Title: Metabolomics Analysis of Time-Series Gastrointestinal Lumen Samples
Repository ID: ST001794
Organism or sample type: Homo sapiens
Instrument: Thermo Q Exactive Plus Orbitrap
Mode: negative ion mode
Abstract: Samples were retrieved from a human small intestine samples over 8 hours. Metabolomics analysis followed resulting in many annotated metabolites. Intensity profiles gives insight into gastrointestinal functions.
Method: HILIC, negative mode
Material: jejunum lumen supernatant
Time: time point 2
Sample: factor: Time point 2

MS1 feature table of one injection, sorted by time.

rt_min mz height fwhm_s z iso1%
4.53 343.720 1.2e5 7 - -
4.53 221.861 7.5e4 5 - -
4.54 459.863 1.1e5 5 - -
4.54 197.816 8.0e4 8 - -
4.54 223.859 7.2e4 7 - -
4.54 434.789 6.7e4 6 - -
4.54 265.851 2.9e5 7 1 12
4.54 332.881 1.9e5 5 - -
4.54 218.895 1.4e5 8 - -
4.54 457.865 1.4e5 5 - -
4.54 233.931 1.0e5 5 - -
4.54 306.688 9.9e4 5 - -
4.54 328.885 7.3e4 5 - -
4.54 343.879 6.9e4 5 - -
4.54 216.897 6.4e4 8 - -
4.54 302.679 6.4e4 5 - -
4.54 293.052 6.1e4 8 - -
4.54 262.738 5.3e4 6 - -
4.55 184.821 5.1e5 8 - -
4.55 207.897 4.6e5 5 - -
4.55 203.901 4.2e5 5 - -
4.55 299.684 3.1e5 8 - -
4.55 330.883 2.3e5 5 - -
4.55 300.682 2.2e5 5 - -
4.55 308.686 1.0e5 5 - -
4.55 455.867 9.5e4 5 - -
4.55 334.879 9.0e4 5 - -
4.55 531.253 8.8e4 9 - -
4.55 304.850 8.6e4 4 - -
4.55 533.251 7.8e4 9 1 20
4.55 345.877 6.7e4 6 - -
4.55 369.611 5.8e4 4 - -
4.56 243.764 5.0e5 5 - -
4.56 241.766 2.6e5 5 1 12
4.56 124.923 2.3e5 3 - -
4.56 393.663 1.9e5 4 1 7
4.56 179.843 1.0e5 5 - -
4.56 165.853 8.4e4 5 - -
4.56 302.852 8.3e4 4 - -
4.56 220.893 6.4e4 8 - -
4.56 257.795 5.5e4 3 - -
4.57 220.765 4.8e5 8 - -
4.57 175.870 3.7e5 3 - -
4.57 179.866 3.6e5 3 - -
4.57 292.689 3.0e5 5 1 23
4.57 126.921 2.6e5 4 - -
4.57 387.669 2.5e5 4 1 13
4.57 245.762 2.5e5 5 - -
4.57 226.760 2.0e5 8 - -
4.57 339.685 1.5e5 3 - -
4.57 276.819 1.4e5 3 - -
4.57 341.682 1.4e5 3 - -
4.57 274.821 1.3e5 3 - -
4.57 209.843 1.3e5 6 - -
4.57 167.045 1.1e5 7 - -
4.57 295.735 7.3e4 5 - -
4.57 163.855 7.2e4 5 - -
4.57 148.903 6.0e4 10 - -
4.57 244.764 5.8e4 4 - -
4.58 377.601 5.0e5 5 - -
4.58 379.599 1.4e5 6 - -
4.58 207.845 1.2e5 5 - -
4.58 181.841 1.1e5 4 - -
4.58 337.687 6.3e4 5 - -
4.58 371.608 2.3e5 5 - -
4.59 329.656 3.5e5 8 - -
4.59 333.651 1.6e5 8 - -
4.59 307.676 1.1e5 8 - -
4.60 99.007 4.0e5 2 - -
4.60 331.654 3.8e5 7 - -
4.60 111.007 2.3e5 3 - -
4.60 190.945 7.3e4 2 - -
4.61 347.715 1.9e5 8 - -
4.61 327.658 1.1e5 8 - -
4.61 67.736 6.5e4 5 - -
4.61 68.235 6.1e4 5 - -
4.62 285.707 2.1e5 4 - -
4.62 287.704 1.8e5 4 - -
4.62 283.709 9.3e4 3 - -
4.62 289.701 6.3e4 3 - -
4.62 146.905 6.0e4 10 - -
4.62 115.919 4.2e5 6 - -
4.62 135.009 6.3e4 2 - -
4.63 257.732 3.8e5 4 - -
4.63 241.757 1.9e5 3 - -
4.63 136.876 1.8e5 3 - -
4.63 138.874 1.5e5 4 - -
4.63 255.735 1.5e5 4 - -
4.63 261.728 1.3e5 4 - -
4.63 243.754 1.0e5 4 - -
4.63 239.759 9.6e4 4 - -
4.64 259.730 3.7e5 4 - -
4.64 206.788 1.8e5 4 - -
4.64 85.028 1.8e5 3 - -
4.64 204.790 1.3e5 4 - -
4.64 163.895 9.9e4 4 - -
4.64 165.893 9.4e4 4 - -
4.64 208.785 9.0e4 4 - -
4.64 89.003 7.9e4 6 - -
4.64 397.807 6.2e4 3 - -
4.65 185.055 1.8e5 4 - -
4.65 219.014 1.6e5 16 - -
4.65 237.024 1.1e5 15 - -
4.65 331.946 5.6e4 10 - -
4.65 112.984 4.6e5 7 1 4
4.65 83.012 1.2e5 7 - -
4.66 178.814 4.4e5 6 - -
4.66 71.012 2.2e5 9 - -
4.66 347.024 1.4e5 11 1 16
4.66 315.883 7.9e4 9 - -
4.66 351.860 6.5e4 9 - -
4.66 240.995 5.4e4 10 - -
4.66 176.816 2.8e5 6 - -
4.66 180.811 2.2e5 6 - -
4.66 85.028 2.0e5 2 - -
4.66 145.013 1.1e5 17 - -
4.66 217.015 8.5e4 17 - -
4.66 365.035 5.3e4 8 - -
4.66 111.007 5.0e5 17 - -
4.66 191.018 3.0e5 22 - -
4.66 213.783 2.6e5 6 - -
4.66 217.778 5.5e4 5 - -
4.67 211.785 1.3e5 6 - -
4.68 116.927 4.7e5 1 - -
4.68 65.013 2.5e5 68 - -
4.68 215.780 1.8e5 6 - -
4.68 333.081 1.3e5 11 - -
4.68 140.984 1.1e5 5 - -
4.68 227.998 3.4e5 27 - -
4.68 255.018 5.8e4 11 - -
4.69 144.922 3.5e5 3 - -
4.69 165.018 9.5e4 53 - -
4.70 195.809 1.6e5 9 - -
4.70 173.925 7.3e4 64 - -
4.70 353.857 7.0e4 8 - -
4.70 166.995 6.0e4 12 - -
4.71 197.807 2.0e5 8 - -
4.71 257.818 1.0e5 9 - -
4.71 199.804 1.0e5 8 - -
4.71 225.087 6.2e4 4 - -
4.71 216.050 5.9e4 4 - -
4.71 85.028 1.9e5 1 - -
4.71 236.003 1.1e5 16 - -
4.71 221.902 6.2e4 43 - -
4.71 119.945 7.7e4 8 - -
4.71 212.069 7.4e4 2 - -
4.72 171.040 1.1e5 3 - -
4.73 85.028 1.8e5 3 - -
4.73 187.859 8.4e4 8 - -
4.73 159.938 5.6e4 43 - -
4.73 112.985 5.0e5 8 - -
4.73 160.934 2.0e5 44 - -
4.73 255.821 1.0e5 9 - -
4.74 140.984 1.2e5 2 - -
4.74 144.922 3.4e5 20 - -
4.75 169.832 3.7e5 9 - -
4.75 171.830 1.9e5 9 - -
4.77 164.927 3.0e5 4 1 4
4.77 84.007 1.0e5 19 - -
4.77 130.966 8.7e4 4 - -
4.77 173.827 5.2e4 7 - -
4.77 115.919 4.9e5 4 - -
4.77 140.984 1.1e5 2 - -
4.77 78.917 1.0e5 3 - -
4.78 112.985 5.2e5 6 - -
4.78 85.028 1.7e5 1 - -
4.78 101.932 1.2e5 22 - -
4.78 83.012 1.1e5 13 - -
4.78 171.065 1.1e5 5 1 6
4.79 209.067 9.7e4 6 1 11
4.80 116.927 4.4e5 2 - -
4.80 140.984 1.0e5 1 - -
4.80 146.937 2.1e5 15 1 3
4.81 80.915 7.1e4 5 - -
4.82 251.006 1.9e5 4 - -
4.82 261.035 1.6e5 3 1 9
4.82 208.984 1.4e5 18 - -
4.82 187.035 6.1e4 3 - -
4.82 253.004 5.9e4 4 - -
4.82 130.049 5.5e4 2 - -
4.82 85.028 1.5e5 4 - -
4.82 281.050 1.5e5 26 - -
4.82 276.035 1.4e5 35 - -
4.82 215.030 1.2e5 4 - -
4.82 263.040 6.7e4 26 - -
4.82 115.919 4.7e5 3 - -
4.83 71.012 1.5e5 2 - -
4.83 227.000 5.7e4 4 - -
4.84 116.927 4.6e5 2 - -
4.84 200.001 7.3e4 4 - -
4.84 170.022 5.3e4 3 - -
4.84 140.984 1.1e5 2 - -
4.84 305.011 1.0e5 27 - -
4.84 231.944 6.6e4 5 - -
4.85 130.049 1.0e5 6 - -
4.85 448.305 6.8e4 10 1 31
4.86 162.837 2.7e5 13 - -
4.86 177.039 6.6e4 5 - -
4.87 85.028 1.2e5 4 - -
4.88 75.007 8.0e4 23 - -
4.88 115.919 4.7e5 10 - -
4.88 102.955 7.2e4 15 - -
4.91 116.927 4.8e5 3 - -
4.91 111.007 2.7e5 2 - -
4.91 116.024 1.1e5 11 1 5
4.91 89.004 9.7e4 5 - -
4.91 115.019 1.4e5 2 - -
4.92 140.984 1.1e5 6 - -
4.93 129.018 3.3e5 6 - -
4.93 257.818 5.9e4 13 - -
4.94 116.927 4.8e5 2 - -
4.95 167.835 3.1e5 26 - -
4.95 146.937 2.4e5 13 - -
4.95 98.905 9.1e4 16 - -
4.96 325.068 5.6e4 3 - -
4.96 153.014 5.5e4 35 - -
4.97 335.097 1.4e5 3 1 16
4.97 209.066 7.4e4 4 - -
4.98 115.019 1.4e5 5 - -
4.98 102.947 8.9e4 31 - -
4.98 102.955 8.5e4 5 - -
4.98 173.055 6.4e4 5 - -
4.98 104.019 5.3e4 35 - -
4.98 140.984 1.2e5 2 - -
4.98 171.945 8.4e4 52 - -
4.99 71.012 1.1e5 2 - -
4.99 84.007 8.7e4 4 - -
4.99 287.076 5.3e4 4 - -
5.00 239.076 1.7e5 3 1 10
5.00 112.984 5.2e5 2 - -
5.00 116.927 4.9e5 4 - -
5.00 142.997 3.5e5 20 - -
5.00 333.081 1.5e5 4 - -
5.00 323.053 1.3e5 5 1 14
5.00 140.984 1.2e5 4 - -
5.01 71.012 1.2e5 3 - -
5.02 99.007 4.2e5 2 - -
5.02 85.028 1.2e5 12 - -
5.03 61.987 4.8e5 2 - -
5.04 162.837 4.0e5 10 - -
5.04 146.937 2.5e5 4 - -
5.04 89.004 9.7e4 4 - -
5.04 116.927 4.5e5 1 - -
5.04 85.003 7.1e4 39 - -
5.04 115.919 3.4e5 4 - -
5.04 129.018 3.2e5 1 - -
5.05 129.018 3.2e5 3 - -
5.05 89.004 9.8e4 2 - -
5.05 102.955 8.7e4 9 - -
5.05 98.905 9.2e4 3 - -
5.05 181.024 7.6e4 3 - -
5.06 112.984 4.9e5 4 - -
5.06 71.012 1.0e5 7 - -
5.06 116.927 4.4e5 2 - -
5.07 112.986 4.9e5 3 - -
5.07 129.018 2.8e5 2 - -
5.08 181.070 7.0e4 9 - -
5.08 162.837 3.9e5 4 - -
5.08 61.987 4.9e5 3 - -
5.09 116.927 4.5e5 1 - -
5.09 279.038 1.8e5 3 1 10
5.09 289.067 8.6e4 3 1 11
5.09 135.030 4.2e5 3 1 6
5.10 243.061 2.3e5 3 - -
5.10 115.069 2.3e5 1 - -
5.11 112.050 5.1e5 1 - -
5.11 116.927 4.3e5 2 - -
5.12 146.937 2.4e5 2 1 3
5.12 114.023 5.2e4 25 - -
5.13 135.009 9.7e4 39 - -
5.13 102.947 9.0e4 2 - -
5.13 258.024 7.8e4 32 - -
5.13 107.011 6.5e4 41 - -
5.13 116.927 4.4e5 1 - -
5.13 162.837 3.6e5 1 - -
5.13 146.937 2.5e5 1 - -
5.13 84.007 1.0e5 19 - -
5.13 112.984 5.0e5 5 1 1
5.13 61.987 4.6e5 6 - -
5.13 129.018 2.5e5 5 - -
5.13 229.936 6.5e4 106 - -
5.14 362.874 7.1e4 105 1 27
5.14 116.927 4.4e5 1 - -
5.14 105.016 9.5e4 12 - -
5.14 99.007 3.3e5 2 - -
5.15 115.919 3.0e5 9 - -
5.16 140.984 1.1e5 9 - -
5.16 117.017 6.8e4 52 - -
5.17 99.007 2.7e5 2 - -
5.17 71.012 7.7e4 19 - -
5.17 129.018 2.1e5 2 - -
5.18 138.986 1.0e5 27 - -
5.20 175.023 6.7e4 6 - -
5.20 115.019 1.3e5 1 - -
5.20 116.024 1.0e5 65 - -
5.20 146.937 2.5e5 6 1 3
5.21 201.025 5.9e4 3 - -
5.21 116.927 4.5e5 5 - -
5.21 142.977 5.7e4 81 - -
5.21 99.007 2.6e5 12 - -
5.21 371.037 6.1e4 3 1 16
5.22 138.986 1.0e5 11 - -
5.22 98.905 8.2e4 4 - -
5.23 111.007 1.4e5 1 - -
5.23 115.019 1.3e5 4 - -
5.24 61.987 4.1e5 1 - -
5.24 98.905 9.0e4 1 - -
5.24 146.981 6.2e4 45 - -
5.25 100.932 4.3e5 2 - -
5.25 206.996 8.5e4 19 - -
5.25 98.905 9.0e4 2 - -
5.26 102.955 1.0e5 7 - -
5.27 61.987 4.0e5 2 - -
5.27 239.076 3.3e5 3 1 10
5.27 229.047 1.9e5 3 1 11
5.27 61.987 3.8e5 2 - -
5.28 100.932 4.2e5 3 - -
5.29 116.927 4.3e5 2 - -
5.29 371.037 1.3e5 3 - -
5.30 335.061 2.4e5 3 1 14
5.30 426.215 1.4e5 3 1 25
5.31 129.018 1.5e5 1 - -
5.31 135.009 6.9e4 7 - -
5.32 116.927 4.4e5 3 - -
5.32 98.905 9.0e4 4 - -
5.32 140.984 1.2e5 4 - -
5.33 75.007 9.0e4 52 - -
5.34 241.118 9.3e4 4 1 14
5.35 87.007 1.4e5 25 - -
5.36 203.159 5.2e5 3 1 7
5.36 116.927 4.2e5 1 - -
5.36 146.937 2.8e5 8 1 2
5.36 129.018 1.8e5 4 - -
5.36 146.922 1.1e5 117 - -
5.36 84.007 1.1e5 3 - -
5.36 157.010 1.0e5 15 - -
5.36 192.927 1.0e5 128 - -
5.36 98.905 9.4e4 2 - -
5.36 193.130 6.5e4 4 - -
5.36 140.984 1.2e5 6 - -
5.37 194.102 4.1e5 3 1 8
5.37 87.007 1.9e5 1 - -
5.37 90.026 5.6e4 59 - -
5.37 184.073 5.5e4 3 - -
5.37 477.123 5.2e4 4 1 20
5.37 84.007 1.0e5 4 - -
5.38 61.987 3.6e5 2 - -
5.38 102.955 1.1e5 5 - -
5.39 116.927 4.2e5 2 - -
5.40 100.932 3.7e5 9 - -
5.40 99.007 1.7e5 1 - -
5.41 87.007 2.7e5 3 - -
5.41 136.893 5.2e4 3 - -
5.41 102.955 1.1e5 3 - -
5.42 99.007 1.6e5 4 - -
5.42 129.018 1.2e5 4 - -
5.42 98.905 9.0e4 2 - -
5.42 111.007 8.8e4 3 - -
5.43 171.051 8.4e4 3 - -
5.43 221.083 6.3e4 4 - -
5.43 241.092 2.6e5 4 1 10
5.43 87.007 2.5e5 3 - -
5.44 146.937 2.8e5 4 1 3
5.44 240.027 1.3e5 3 - -
5.44 61.987 4.4e5 7 - -
5.45 116.927 4.6e5 3 - -
5.46 140.984 1.1e5 4 - -
5.47 135.009 5.9e4 6 - -
5.47 187.860 8.8e4 55 - -
5.47 98.905 8.6e4 3 - -
5.47 84.007 1.2e5 7 - -
5.47 111.007 7.9e4 5 - -
5.48 203.049 2.1e5 4 - -
5.48 211.081 4.0e5 4 1 11
5.48 146.937 2.8e5 1 - -
5.48 475.291 7.0e4 2 1 35
5.48 191.072 6.6e4 3 - -
5.49 98.905 9.1e4 6 - -
5.49 146.937 2.5e5 1 - -
5.52 229.047 1.1e5 4 - -
5.52 100.932 3.2e5 6 - -
5.52 146.937 2.6e5 3 - -
5.52 239.076 1.7e5 4 1 11
5.52 102.955 1.2e5 4 - -
5.53 498.288 1.6e5 3 - -
5.53 116.927 4.7e5 5 - -
5.54 135.009 5.4e4 2 - -
5.55 376.223 1.0e5 2 1 21
5.55 140.984 1.2e5 4 - -
5.56 136.893 5.3e4 2 - -
5.56 116.927 4.4e5 1 - -
5.56 84.007 9.0e4 1 - -
5.56 111.007 6.7e4 6 - -
5.57 84.007 9.5e4 1 - -
5.58 289.050 5.7e4 24 - -
5.58 287.053 1.8e5 24 - -
5.58 138.986 9.3e4 36 - -
5.58 98.905 8.4e4 2 - -
5.58 129.018 1.1e5 2 - -
5.58 544.316 7.8e4 2 1 26
